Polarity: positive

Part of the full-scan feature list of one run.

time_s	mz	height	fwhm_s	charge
694	533.348	2.1e1	5	-
694	471.229	2.0e1	6	-
695	568.221	2.4e1	3	-
695	542.309	2.1e1	4	-
695	287.628	1.8e1	5	-
695	114.016	8.1e0	5	-
695	452.233	5.3e1	4	-
695	111.515	2.8e1	4	-
695	143.959	2.7e1	6	-
695	117.965	1.2e1	4	-
696	111.979	1.2e1	9	-
696	515.319	1.0e1	4	-
696	100.507	3.7e1	45	-
696	140.995	1.7e1	3	-
697	128.949	2.7e1	10	-
697	619.248	2.2e1	5	-
697	100.010	1.5e1	9	-
697	538.286	3.1e1	8	-
697	241.886	1.5e1	5	-
697	633.205	1.3e1	4	-
697	617.244	9.1e0	4	-
698	139.986	4.5e1	9	-
698	113.963	4.5e1	55	-
698	560.357	3.3e1	5	-
698	110.517	6.1e0	6	-
698	497.301	2.2e1	9	-
698	243.201	1.7e1	3	-
699	580.278	2.6e1	8	-
699	311.022	1.5e1	5	-
699	569.216	3.3e1	3	-
699	309.021	1.1e1	5	-
700	286.119	1.0e1	4	-
700	102.508	7.1e0	5	-
700	219.177	7.1e0	5	-
701	143.958	2.6e1	6	-
701	140.994	1.8e1	3	-
701	154.956	6.1e0	5	-
701	110.017	3.7e1	25	-
701	101.066	1.5e1	7	-
702	597.289	3.7e1	11	-
702	112.515	1.7e1	4	-
702	243.886	8.1e0	6	-
703	113.013	1.9e1	9	-
703	598.284	1.5e1	2	-
703	165.985	1.5e1	3	-
703	171.986	6.5e0	8	-
704	184.985	2.6e1	7	-
704	130.967	2.0e1	11	-
704	159.969	8.1e0	4	-
705	115.963	2.4e1	19	-
705	158.002	2.2e1	11	-
705	139.986	4.3e1	12	-
706	130.004	1.3e1	2	-
706	100.956	6.3e0	4	-
706	158.963	5.9e1	7	-
707	112.518	2.1e1	4	-
707	145.954	1.4e1	3	-
707	149.950	7.1e0	6	-
707	142.988	1.0e1	8	-
707	101.504	6.5e0	4	-
707	114.009	6.1e0	5	-
708	184.982	3.6e1	8	-
709	130.964	1.9e1	11	-
709	112.960	7.1e0	6	-
709	101.007	6.1e0	4	-
710	145.951	1.2e1	6	-
710	128.949	2.4e1	14	-
711	523.271	2.7e1	9	-
711	101.507	8.1e0	5	-
711	182.967	2.3e1	6	-
712	130.009	1.3e1	2	-
713	113.012	1.8e1	4	-
714	489.247	5.3e1	6	-
714	117.959	1.2e1	7	-
714	101.074	1.2e1	6	-
714	748.510	1.0e1	6	-
714	336.252	1.8e1	4	-
715	158.001	2.0e1	5	-
716	143.953	2.6e1	8	-
716	113.017	1.6e1	4	-
716	112.949	8.1e0	5	-
716	337.264	7.9e0	4	-
716	117.954	1.2e1	4	-
717	433.221	1.9e1	4	-
717	313.908	1.2e1	6	-
717	704.512	1.1e1	5	-
718	140.994	1.8e1	11	-
718	433.228	2.6e1	7	-
720	184.987	3.2e1	5	-
720	261.223	2.0e1	5	-
720	140.961	1.1e1	5	-
721	111.520	3.1e1	5	-
721	498.387	3.0e1	8	-
721	130.967	1.9e1	6	-
721	577.389	1.6e1	7	-
722	542.409	1.5e1	5	-
723	111.518	3.3e1	77	-
723	137.968	1.2e1	8	-
723	100.011	9.1e0	2	-
723	112.516	2.0e1	20	-
723	313.901	8.1e0	6	-
724	115.966	3.0e1	7	-
724	241.880	2.1e1	7	-
725	454.365	4.6e1	5	-
725	423.327	4.5e1	6	-
725	489.327	3.6e1	5	-
725	512.399	2.6e1	4	-
725	158.000	2.2e1	12	-
725	352.301	1.9e1	7	-
725	158.960	5.2e1	14	-
725	115.962	2.3e1	4	-
726	141.962	5.8e1	7	-
726	313.232	4.6e1	5	-
726	291.248	4.1e1	3	-
726	102.502	6.1e0	5	-
727	415.288	2.5e1	5	-
727	322.292	2.1e1	7	-
727	352.301	1.9e1	7	-
727	314.227	8.1e0	4	-
727	434.240	7.1e0	4	-
727	256.913	6.1e0	6	-
727	395.352	8.1e0	3	-
728	145.955	1.4e1	6	-
728	139.988	5.0e1	5	-
728	455.283	2.9e1	8	-
728	415.297	2.7e1	6	-
728	140.992	2.4e1	5	-
728	100.007	1.3e1	15	-
728	101.505	6.6e0	3	-
729	101.007	6.1e0	7	-
730	156.990	1.0e1	3	-
730	393.315	1.4e1	5	-
731	394.346	2.3e1	5	-
731	101.068	1.3e1	5	-
731	137.961	9.1e0	5	-
731	102.126	6.1e0	7	-
732	115.965	3.3e1	13	-
732	128.951	1.9e1	7	-
732	459.317	9.1e0	3	-
732	277.181	2.6e1	5	-
732	597.281	2.4e1	7	-
732	165.983	1.2e1	5	-
732	518.321	9.2e0	4	-
733	524.345	1.2e1	2	-
733	138.973	9.1e0	5	-
733	110.017	3.3e1	57	-
733	262.135	7.1e0	5	-
734	598.280	1.6e1	4	-
734	327.245	1.1e1	6	-
734	579.279	5.2e1	11	-
735	158.958	5.2e1	5	-
735	112.515	2.3e1	5	-
736	140.993	1.8e1	7	-
736	141.958	4.2e1	9	-
736	433.237	1.2e1	5	-
738	182.185	9.1e0	5	-
738	101.502	9.0e0	4	-
739	184.981	4.9e1	10	-
740	141.954	3.4e1	4	-
742	130.967	1.2e1	9	-
742	241.876	2.3e1	2	-
742	101.073	1.6e1	5	-
742	394.344	1.0e1	4	-
743	128.948	1.8e1	5	-
743	433.229	1.1e1	9	-
744	113.013	2.8e1	28	-
746	241.884	2.3e1	12	-
746	158.958	4.7e1	12	-
747	186.970	3.6e1	3	-
747	100.011	1.5e1	16	-
747	256.914	1.0e1	6	-
747	335.254	2.6e1	11	-
747	145.949	2.0e1	5	-
747	154.958	9.1e0	4	-
748	143.956	3.4e1	9	-
748	243.877	2.1e1	5	-
748	126.966	6.3e0	5	-
748	128.952	2.1e1	9	-
749	143.959	4.0e1	30	-
749	113.964	3.6e1	19	-
749	142.985	1.5e1	4	-
750	130.968	1.5e1	5	-
750	141.956	3.1e1	4	-
751	101.070	1.5e1	8	-
752	523.347	4.9e1	10	-
752	140.991	2.7e1	8	-
752	165.987	1.8e1	8	-
753	156.978	1.2e1	4	-
753	138.963	9.7e0	4	-
754	112.515	2.6e1	15	-
754	130.965	1.6e1	5	-
754	140.953	1.3e1	3	-
755	184.985	5.5e1	10	-
755	512.403	2.0e1	6	-
755	130.009	1.0e1	2	-
755	101.006	7.9e0	6	-
756	101.506	1.1e1	7	-
756	539.416	7.1e0	5	-
756	158.000	1.8e1	7	-
756	125.965	1.3e1	6	-
